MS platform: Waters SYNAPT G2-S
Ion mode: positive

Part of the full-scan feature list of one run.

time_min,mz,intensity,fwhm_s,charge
12.63,775.5072,2.7e3,24,-
12.63,757.3728,2.0e3,34,-
12.63,734.8026,2.0e3,29,-
12.63,777.9992,1.5e3,29,-
12.69,725.3550,2.8e3,41,-
12.69,730.4768,2.3e3,49,-
12.77,771.5023,3.1e3,29,-
12.77,744.4680,2.9e3,66,-
12.77,751.4812,2.8e3,66,-
12.77,747.4860,2.3e3,66,-
12.77,715.4469,2.3e3,20,-
12.77,757.8211,2.1e3,49,-
12.77,804.5212,2.0e3,46,-
12.77,732.8106,1.8e3,53,-
12.77,754.9795,1.8e3,32,-
12.77,734.3523,1.7e3,42,-
12.83,698.4481,2.7e3,58,-
12.83,762.8193,2.3e3,37,-
12.83,692.4392,1.8e3,29,-
12.91,724.4699,1.7e3,25,-
12.91,751.2646,1.5e3,29,-
12.91,741.6011,1.4e3,41,-
12.97,707.4511,3.0e3,54,-
13.05,744.4783,3.1e3,32,-
13.05,778.5001,2.9e3,41,-
13.05,800.3919,2.6e3,29,-
13.05,810.5132,2.5e3,54,-
13.05,724.3423,2.0e3,20,-
13.05,173.0788,1.8e3,75,-
13.05,764.5011,1.8e3,49,-
13.11,712.4548,3.2e3,20,-
13.17,743.4759,2.8e3,37,-
13.25,217.1050,3.0e3,112,-
13.25,742.3589,2.3e3,53,-
13.31,759.3688,2.5e3,26,-
13.60,111.9688,2.9e3,44,-
13.60,140.9941,1.7e3,12,-
13.66,127.9798,9.1e2,40,-
13.74,156.8907,3.0e3,20,-
13.74,215.8895,2.0e3,20,-
